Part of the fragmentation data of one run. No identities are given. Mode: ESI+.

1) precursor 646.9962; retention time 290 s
428.2058 100; 331.1505 59; 120.0493 35; 363.1663 34; 266.1083 31; 323.1585 28; 395.2193 26; 226.1005 26; 429.2104 24; 419.7131 22; 616.8339 20; 314.1226 18; 195.0897 18; 235.1032 18; 628.2958 18; 405.7151 18; 212.1173 16; 617.3343 16; 278.1328 15; 607.8266 14; 573.3163 14; 526.2728 14; 468.2399 13; 558.7913 12; 567.2921 12; 198.1016 11; 70.0249 11; 244.1104 11

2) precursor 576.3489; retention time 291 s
223.1346 100; 183.1244 79; 251.1329 73; 211.1231 61; 110.0379 56; 326.1943 32; 178.1085 26; 116.0387 19; 229.1345 16; 252.1348 14; 70.0250 12; 224.1382 12; 138.0371 11; 576.3488 10; 461.2822 8; 327.1951 8; 235.1013 8; 212.1268 8; 184.1287 7; 129.0705 7; 86.0591 7; 120.0495 6; 206.1072 6; 266.1076 6; 217.0984 6; 330.1818 5; 324.2148 5; 136.0470 5

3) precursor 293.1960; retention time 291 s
151.0849 100; 110.0387 49; 95.0153 25; 249.1642 23; 91.0178 14; 84.0427 13; 98.9398 13; 70.0259 13; 120.0501 12; 233.1337 11; 129.0738 11; 93.0114 11; 79.0167 11; 130.0376 10; 185.0838 8; 80.9964 7; 119.0195 7; 86.0593 7; 103.0198 7; 131.0583 7; 197.0790 6; 107.0523 6; 95.0507 6; 152.0858 6; 190.0787 6; 107.0157 6; 138.0639 6; 121.0737 6

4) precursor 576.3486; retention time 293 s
223.1347 100; 183.1248 71; 251.1323 67; 211.1229 59; 110.0385 42; 178.1089 26; 326.1930 21; 116.0378 17; 70.0254 14; 229.1358 14; 252.1362 11; 224.1345 10; 461.2804 9; 129.0715 9; 212.1237 8; 206.1074 8; 576.3427 7; 184.1275 5; 266.1107 5; 86.0599 5; 314.1550 5; 138.0379 5; 171.0505 5; 235.1005 4

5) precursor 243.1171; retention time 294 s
98.9400 100; 116.9542 30; 154.0452 20; 134.9683 15; 110.0380 9; 120.0487 9; 70.0237 8; 124.0561 7; 159.0645 6; 130.0336 5; 84.0436 5; 182.0719 4

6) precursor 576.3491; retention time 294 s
223.1345 100; 183.1250 71; 251.1331 66; 211.1230 66; 110.0384 50; 178.1097 25; 326.1948 24; 116.0393 16; 212.1248 15; 252.1363 14; 184.1281 13; 224.1394 10; 229.1356 10; 461.2775 9; 576.3477 8; 70.0245 7; 327.1952 5; 206.1048 5; 136.0473 5; 217.0996 5; 138.0361 5; 234.1046 5; 129.0715 5; 573.3097 4; 330.1843 4; 111.0411 4

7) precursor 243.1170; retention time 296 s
98.9402 100; 116.9539 46; 134.9669 17; 120.0503 14; 154.0465 12; 124.0571 10; 98.0242 6; 110.0378 5; 70.0244 5; 152.9810 5; 172.0890 4; 159.0637 4

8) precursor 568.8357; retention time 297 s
230.0941 100; 226.0994 18; 468.2401 17; 213.0648 15; 231.0962 15; 70.0251 15; 129.0710 14; 120.0502 13; 195.0649 12; 339.1908 11; 110.0366 8; 567.3167 8; 229.1343 8; 469.2408 8; 198.1009 7; 115.0572 7; 226.1388 7; 244.1149 6; 183.1268 6; 211.1221 5; 136.0470 5; 167.0550 5; 133.0309 5; 284.1095 5; 147.0490 5; 171.0488 5; 227.0958 4; 143.0557 4

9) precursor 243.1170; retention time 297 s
98.9405 100; 116.9545 44; 134.9670 22; 120.0485 13; 154.0453 9; 84.0441 8; 110.0372 7; 98.0266 6; 121.0558 6; 124.0558 5; 142.0386 5; 139.9729 4

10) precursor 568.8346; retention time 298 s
230.0942 100; 468.2404 30; 70.0254 21; 226.1006 17; 120.0481 14; 231.0938 14; 213.0696 13; 129.0731 13; 339.1987 10; 195.0631 10; 169.1126 8; 211.1218 8; 171.0508 8; 198.1010 7; 340.1952 7; 86.0596 7; 133.0330 7; 469.2389 7; 567.3193 6; 136.0472 6; 278.1391 6; 329.1663 5; 408.2455 5; 363.1640 5; 155.0562 5; 215.1176 5; 197.1054 5; 195.0870 5

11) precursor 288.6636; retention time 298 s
110.0386 100; 178.1103 30; 70.0258 17; 116.0383 16; 223.1359 16; 83.0240 5; 111.0419 5; 95.0248 5; 251.1310 4; 93.0095 4

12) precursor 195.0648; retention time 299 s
138.0370 100; 110.0381 26; 195.0650 25; 123.0114 19; 83.0231 8; 98.0241 5; 154.0472 4; 139.0402 4

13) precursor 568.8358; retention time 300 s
230.0934 100; 226.0992 31; 468.2408 24; 339.1886 23; 129.0739 20; 70.0248 14; 231.0967 14; 213.0664 12; 133.0294 11; 229.1337 10; 155.0571 10; 183.1248 8; 397.1505 8; 127.0550 8; 566.3367 8; 198.1044 7; 243.1183 7; 469.2430 6; 329.1674 6; 212.0816 6; 116.0397 5; 470.2439 5; 150.0341 5; 244.1078 5; 331.1801 5; 553.3283 5; 356.2071 5; 120.0502 5

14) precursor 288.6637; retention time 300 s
110.0382 100; 178.1092 53; 223.1351 50; 116.0384 31; 70.0251 26; 251.1319 26; 206.1073 8; 138.0370 8; 111.0415 8; 86.0596 8; 224.1376 5; 179.1138 5; 84.0428 5; 120.0508 4

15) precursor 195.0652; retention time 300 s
138.0368 100; 110.0380 28; 195.0646 27; 123.0116 13; 83.0222 7; 98.0244 5; 139.0397 4; 109.0063 4

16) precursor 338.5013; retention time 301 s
110.0378 100; 244.1470 35; 129.0713 29; 147.0834 22; 120.0491 21; 84.0434 19; 248.1329 15; 70.0256 15; 217.1121 11; 130.0539 10; 313.1717 10; 168.0851 9; 266.1419 8; 226.1340 7; 231.1017 7; 239.0992 7; 98.9405 7; 104.9567 6; 149.0794 6; 274.1358 6; 235.1058 6; 83.0243 6; 195.0890 5; 323.1535 5; 229.1374 5; 240.1114 5; 256.9494 5; 123.0231 5

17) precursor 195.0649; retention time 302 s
138.0372 100; 195.0652 26; 110.0381 23; 123.0115 18; 83.0228 8; 154.0450 7; 139.0414 4; 98.0252 4; 109.0063 4

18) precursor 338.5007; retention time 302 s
110.0384 100; 244.1457 69; 147.0837 44; 129.0722 38; 84.0437 30; 70.0249 26; 120.0504 22; 130.0567 22; 217.1103 18; 111.0406 16; 266.1485 14; 98.9412 14; 136.0441 12; 226.1331 11; 139.0941 11; 249.1202 11; 104.9580 11; 84.0065 10; 226.1068 10; 181.1064 8; 102.0206 8; 313.1758 8; 155.0646 8; 167.0939 8; 166.0375 8; 292.9700 8; 245.1482 7; 175.0801 7

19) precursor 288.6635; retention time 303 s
110.0378 100; 223.1355 47; 178.1100 45; 116.0383 32; 251.1320 23; 70.0256 13; 86.0592 9; 206.1067 5; 138.0378 5; 252.1367 5; 95.0256 5; 224.1396 5; 179.1116 5; 120.0506 4; 111.0421 4

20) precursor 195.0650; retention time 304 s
138.0368 100; 110.0380 27; 195.0647 26; 123.0112 11; 83.0230 5; 109.0063 5; 154.0465 4

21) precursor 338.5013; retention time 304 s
110.0383 100; 244.1469 40; 129.0721 39; 147.0844 25; 70.0257 23; 217.1105 22; 120.0490 18; 84.0457 16; 130.0552 14; 266.1425 13; 226.1364 11; 231.1080 10; 229.1326 9; 111.0416 9; 104.0207 8; 292.9713 8; 93.0113 8; 313.1718 8; 240.1090 8; 155.0684 8; 104.9582 7; 245.1512 7; 136.0438 7; 167.0915 7; 249.1161 7; 177.0877 6; 226.1100 6; 156.0480 6

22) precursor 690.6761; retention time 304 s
428.2069 100; 331.1494 39; 429.2063 36; 323.1576 29; 682.3506 26; 120.0486 24; 673.3392 23; 226.0999 22; 195.0900 20; 278.1348 18; 269.0919 18; 485.2346 16; 212.1172 15; 229.1354 15; 397.1537 14; 682.8547 14; 633.3209 14; 395.2217 13; 296.1491 12; 380.1606 12; 217.0610 12; 363.1663 11; 623.8160 11; 377.2108 10; 198.1012 9; 533.7618 9; 70.0247 9; 485.7362 9

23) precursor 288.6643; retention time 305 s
110.0380 100; 223.1353 42; 178.1092 38; 116.0385 26; 251.1320 19; 70.0252 12; 111.0416 7; 120.0486 6; 86.0597 6; 224.1379 5; 206.1091 5; 179.1142 4

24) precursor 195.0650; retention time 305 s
138.0372 100; 110.0381 29; 195.0647 25; 123.0113 19; 83.0224 8; 154.0462 5; 139.0402 4

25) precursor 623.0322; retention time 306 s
540.0029 100; 623.0316 87; 477.9845 40; 558.0145 29; 393.9621 23; 475.9885 23; 455.9808 19; 415.9655 14; 413.9677 14; 331.9425 12; 541.0056 9; 351.9486 8; 289.9284 6; 457.9789 6; 290.9129 5; 478.9816 5; 269.9203 5; 373.9549 5; 329.9456 4; 291.9233 4

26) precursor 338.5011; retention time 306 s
110.0385 100; 244.1484 39; 84.0433 25; 130.0576 25; 129.0714 22; 70.0248 21; 120.0490 20; 147.0840 19; 248.1342 13; 226.1345 13; 266.1433 12; 226.1093 11; 231.1041 10; 240.1123 10; 104.9578 10; 245.1079 10; 249.1098 9; 203.0959 9; 136.0467 8; 111.0417 8; 104.0194 7; 217.1083 6; 183.1247 6; 83.0236 6; 205.0821 6; 292.9666 6; 229.1317 6; 296.1493 6

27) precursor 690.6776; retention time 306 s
428.2067 100; 331.1491 33; 429.2081 23; 269.0906 22; 323.1563 20; 673.3390 20; 485.2349 19; 278.1335 17; 226.0976 17; 120.0500 17; 296.1457 13; 395.2185 12; 533.7600 12; 380.1609 11; 397.1565 11; 234.0904 11; 195.0901 10; 229.1366 10; 682.3521 10; 212.1219 10; 216.0778 10; 526.2632 10; 314.1222 9; 673.8512 9; 295.1620 8; 683.3555 8; 682.8544 7; 377.2072 7

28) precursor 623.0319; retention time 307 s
540.0040 100; 623.0320 81; 477.9833 42; 558.0154 33; 393.9625 26; 475.9886 25; 455.9815 25; 413.9694 17; 331.9420 14; 415.9659 12; 351.9495 10; 541.0079 8; 457.9793 7; 289.9283 7; 353.9450 6; 478.9830 5; 291.9269 5; 290.9120 5; 373.9565 5; 411.9720 5; 349.9545 5; 395.9597 4; 287.9329 4; 311.9342 4; 269.9205 4; 333.9371 4; 125.9604 4

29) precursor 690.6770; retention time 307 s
428.2072 100; 331.1492 55; 429.2099 31; 323.1580 23; 120.0501 23; 269.0909 21; 226.0993 19; 682.3504 19; 229.1355 18; 195.0906 18; 673.3439 17; 395.2192 14; 682.8548 13; 623.8166 13; 377.2091 12; 380.1602 12; 217.0605 12; 397.1574 10; 278.1342 10; 533.7629 10; 485.2325 9; 526.2684 9; 314.1234 9; 332.1505 9; 632.8170 9; 212.1180 9; 295.1579 9; 296.1477 9

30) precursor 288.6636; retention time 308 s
110.0383 100; 223.1348 62; 178.1098 48; 116.0382 34; 251.1338 25; 70.0254 19; 111.0400 12; 138.0352 12; 86.0605 9; 224.1382 7; 179.1144 6; 93.0094 6; 206.1080 5; 183.1272 5

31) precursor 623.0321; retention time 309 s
540.0027 100; 623.0323 81; 477.9844 39; 558.0145 36; 393.9618 27; 475.9890 24; 455.9824 20; 413.9698 15; 331.9411 15; 415.9649 15; 351.9483 10; 541.0062 9; 289.9294 8; 457.9775 6; 269.9206 6; 125.9605 6; 287.9325 5; 329.9452 5; 290.9129 5; 373.9558 5; 353.9442 5; 352.9334 5; 478.9746 5; 291.9238 5; 333.9382 4; 395.9563 4; 309.9377 4

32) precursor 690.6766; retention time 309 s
428.2064 100; 331.1492 40; 429.2079 25; 323.1602 18; 682.3517 18; 120.0496 17; 269.0891 17; 278.1333 17; 623.8088 15; 673.3420 15; 226.1001 15; 397.1547 14; 395.2185 13; 485.2313 13; 633.3185 12; 632.8179 11; 229.1360 11; 682.8511 11; 380.1604 10; 195.0916 10; 526.2687 10; 533.7611 10; 234.0883 10; 687.4113 10; 296.1479 10; 235.0992 9; 485.7380 9; 673.8473 9

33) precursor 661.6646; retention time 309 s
341.1704 100; 244.1100 52; 120.0495 14; 342.1739 14; 245.1013 14; 269.0893 13; 397.1549 11; 278.1362 11; 380.1618 9; 363.1652 9; 195.0888 9; 104.0197 8; 632.8134 8; 235.0993 8; 217.1121 7; 395.2161 7; 485.2353 7; 485.7358 7; 147.0508 7; 296.1472 6; 526.2695 6; 133.0554 5; 533.7585 5; 183.1251 5; 573.3113 5; 226.0970 5; 642.1420 5; 428.6894 4

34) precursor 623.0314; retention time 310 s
540.0032 100; 623.0311 81; 477.9848 38; 558.0150 31; 393.9619 26; 475.9896 24; 455.9825 20; 413.9698 15; 415.9633 14; 331.9409 13; 289.9286 10; 351.9476 9; 541.0059 8; 269.9206 6; 291.9223 6; 290.9119 5; 395.9557 5; 353.9443 5; 457.9799 5; 373.9548 5; 333.9375 5; 329.9448 5; 287.9318 4; 478.9844 4; 267.9245 4; 125.9611 4

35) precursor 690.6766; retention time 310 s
428.2075 100; 687.4154 64; 331.1495 58; 687.0842 44; 323.1575 30; 687.7509 29; 226.0993 28; 120.0487 28; 429.2114 24; 397.1568 22; 269.0904 21; 485.2361 20; 632.8146 19; 380.1641 19; 526.2653 18; 623.8157 18; 212.1180 17; 133.0555 16; 682.3490 16; 177.0881 15; 673.3385 14; 195.0886 13; 278.1338 13; 688.0850 13; 673.8508 12; 234.0888 12; 682.8539 12; 395.2238 12

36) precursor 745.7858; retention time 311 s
745.7850 100; 133.0564 12; 89.0242 9; 144.0485 9; 177.0876 8; 188.0791 8; 716.4404 7; 716.0958 5; 166.0642 5; 701.4235 5; 221.1183 4; 428.2052 3; 717.1049 3; 375.1853 3; 702.0903 3; 716.7675 3; 333.1751 3; 229.1340 3; 341.1760 2; 687.0878 2; 702.4200 2; 687.4218 2; 232.1080 2; 87.0065 2; 701.7563 2; 331.1682 2; 743.4326 2; 183.1278 2

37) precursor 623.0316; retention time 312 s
540.0028 100; 623.0309 83; 477.9843 38; 558.0137 30; 393.9616 28; 475.9877 25; 455.9805 22; 413.9686 18; 415.9647 15; 331.9419 13; 351.9486 11; 289.9286 11; 541.0070 10; 457.9787 7; 287.9309 7; 329.9449 6; 290.9129 5; 269.9207 5; 395.9580 5; 373.9537 5; 353.9439 5; 478.9791 4; 291.9241 4; 349.9536 4; 333.9394 4; 309.9377 4

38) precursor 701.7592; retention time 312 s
701.7582 100; 672.4084 11; 133.0558 9; 657.3947 9; 657.7296 7; 672.0737 7; 166.0640 6; 89.0238 6; 177.0887 5; 144.0479 5; 672.7402 4; 658.0690 4; 188.0793 4; 428.2059 3; 642.7175 2; 232.1097 2; 673.0709 2; 221.1162 2; 331.1575 2; 134.0580 2; 699.7545 2; 643.3915 2; 658.3950 2; 673.4165 2; 116.0397 2; 694.4185 1; 375.1849 1; 178.0902 1

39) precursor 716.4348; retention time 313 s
716.4328 100; 672.4078 10; 133.0555 9; 177.0870 7; 686.7402 7; 188.0776 7; 672.7427 7; 687.0810 6; 166.0647 6; 89.0234 6; 672.0703 6; 687.4120 5; 144.0485 5; 713.4026 4; 232.1099 3; 642.7048 2; 124.0482 2; 244.1058 2; 657.4015 2; 713.4459 2; 210.0943 2; 231.0941 2; 658.0598 2; 183.1277 2; 333.1786 2; 428.2068 2; 289.1489 2; 341.1649 2

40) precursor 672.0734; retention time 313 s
672.0714 100; 133.0556 11; 643.0549 9; 89.0244 7; 166.0641 7; 144.0497 6; 177.0892 6; 642.7156 6; 628.0439 5; 643.3921 4; 244.1112 4; 188.0778 4; 628.3787 4; 221.1189 2; 229.1345 2; 210.0946 2; 628.7144 2; 657.7351 2; 232.1071 2; 670.4016 2; 473.2664 2; 245.1136 2; 254.1212 2; 124.0488 2; 657.3882 2; 333.1721 2; 614.3666 2; 117.0604 1

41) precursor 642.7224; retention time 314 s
642.7198 100; 428.2048 11; 133.0559 9; 144.0484 8; 177.0872 7; 166.0624 5; 217.0972 5; 331.1552 5; 613.3671 5; 314.1582 5; 120.0484 4; 266.1088 4; 226.0972 4; 315.1380 4; 89.0240 4; 640.7159 4; 235.0997 4; 363.1646 4; 110.0397 3; 188.0794 3; 278.1336 3; 613.7030 3; 567.2908 3; 323.1549 3; 419.7103 3; 245.1033 3; 472.2403 3; 614.0386 3

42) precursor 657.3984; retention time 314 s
657.3957 100; 244.1110 17; 341.1716 16; 177.0863 8; 89.0235 6; 166.0639 5; 245.1127 5; 269.0929 5; 628.3776 4; 120.0488 4; 628.0417 4; 133.0559 4; 147.0480 4; 144.0483 4; 613.3668 3; 188.0815 3; 613.7039 3; 70.0252 3; 86.0592 3; 235.1012 3; 278.1323 3; 628.7158 3; 380.1654 3; 349.2096 3; 363.1675 3; 533.7605 3; 195.0864 2; 485.7385 2

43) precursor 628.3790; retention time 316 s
628.3786 100; 133.0559 9; 229.1374 8; 177.0865 8; 625.0375 7; 383.2173 6; 188.0805 6; 598.6940 6; 217.1112 5; 613.3563 5; 144.0492 5; 415.2089 4; 89.0226 4; 195.0637 4; 120.0477 4; 567.3008 4; 245.1090 3; 327.1422 3; 211.1210 3; 136.0459 3; 626.0468 3; 221.1222 3; 625.3394 3; 416.2174 3; 235.0987 3; 110.0358 3

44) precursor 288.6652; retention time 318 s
110.0379 100; 223.1352 57; 178.1091 47; 116.0385 32; 251.1322 31; 70.0260 15; 224.1371 9; 138.0373 7; 111.0394 7; 206.1066 6; 179.1131 5; 95.0250 4

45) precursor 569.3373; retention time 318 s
230.0950 100; 468.2409 42; 226.0988 31; 569.3433 19; 339.1926 19; 133.0559 17; 70.0251 13; 213.0671 13; 229.1367 11; 183.1264 10; 223.1349 10; 129.0710 9; 485.2833 9; 469.2466 9; 553.3309 8; 263.1253 8; 231.0957 7; 133.0303 7; 120.0487 6; 353.2081 6; 124.0507 6; 231.0784 6; 86.0595 6; 89.0208 6; 243.1180 6; 440.2414 6; 161.0416 6; 72.0397 5

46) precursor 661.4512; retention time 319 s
661.4509 100; 341.1715 11; 244.1109 8; 269.0889 3; 397.1577 3; 245.0963 2; 120.0493 2; 619.4007 2; 235.1014 2; 296.1461 2; 342.1728 2; 380.1674 2; 395.2151 2; 278.1337 1; 485.2367 1; 70.0263 1; 195.0914 1; 526.2672 1; 147.0461 1; 380.6613 1; 130.0197 1; 624.8129 1; 658.4076 1; 227.0860 1; 633.3179 1; 351.1926 1; 166.0337 1; 183.1249 1

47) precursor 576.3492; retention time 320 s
223.1350 100; 183.1248 86; 251.1325 85; 211.1223 67; 110.0380 49; 178.1074 36; 326.1940 33; 224.1382 24; 229.1344 17; 70.0253 15; 116.0390 12; 461.2811 12; 252.1355 12; 133.0552 10; 212.1265 9; 576.3463 9; 89.0229 9; 184.1269 8; 86.0573 8; 177.0874 7; 144.0486 7; 314.1554 5; 330.1874 5; 111.0395 5; 433.2859 5; 188.0773 5; 136.0466 5; 327.1971 5

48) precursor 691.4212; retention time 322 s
691.4197 100; 428.2071 8; 133.0569 6; 177.0882 4; 166.0644 4; 331.1486 4; 662.0696 4; 144.0487 3; 323.1588 3; 662.4030 3; 89.0228 2; 221.1186 2; 662.7350 2; 188.0803 2; 673.3419 2; 429.2092 2; 397.1593 2; 232.1081 2; 269.0908 2; 278.1369 2; 663.0728 2; 226.0984 1; 648.0607 1; 682.3469 1; 526.2632 1; 333.1786 1; 229.1338 1; 647.3959 1

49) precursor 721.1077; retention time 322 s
721.1057 100; 691.7550 10; 676.7407 9; 691.4200 9; 677.0795 8; 133.0554 6; 144.0476 6; 692.0896 5; 166.0652 5; 677.4135 5; 188.0792 5; 89.0239 4; 177.0863 3; 210.0954 3; 692.4261 3; 662.4023 2; 706.0992 2; 662.0690 2; 706.4276 2; 221.1172 2; 527.2729 2; 647.7219 2; 692.7488 2; 706.7558 1; 677.7422 1; 701.4017 1; 232.1082 1; 323.1587 1

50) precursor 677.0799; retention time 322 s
677.0786 100; 133.0554 4; 166.0632 4; 647.3945 4; 177.0877 4; 647.7219 3; 144.0482 3; 89.0234 2; 210.0939 2; 188.0797 2; 221.1167 2; 674.3862 2; 648.0594 2; 244.1111 1; 632.7124 1; 675.0629 1; 662.0624 1; 232.1072 1; 662.4109 1; 333.1751 1; 674.0599 1; 287.1326 1; 674.7330 1; 633.0529 1; 669.7261 1; 289.1414 1; 254.1234 1

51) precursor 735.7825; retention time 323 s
735.7800 100; 691.4197 14; 691.7548 12; 706.4299 10; 706.0972 10; 692.0887 10; 177.0851 9; 676.7437 9; 677.0800 8; 188.0799 8; 166.0623 7; 706.7659 7; 89.0238 6; 662.0679 5; 133.0551 5; 662.4034 5; 733.4240 4; 144.0480 4; 662.7381 4; 221.1175 3; 210.0947 3; 677.4057 3; 692.4216 3; 232.1073 3; 254.1304 2; 124.0492 2; 707.0969 2; 333.1760 2

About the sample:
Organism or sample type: Paenibacillus
Mass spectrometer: impact HD
Sample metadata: material: bacterial culture extract; time: 48 h; medium: BHI
Project: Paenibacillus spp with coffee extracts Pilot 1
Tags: Paenibacillus, Coffee
Accession: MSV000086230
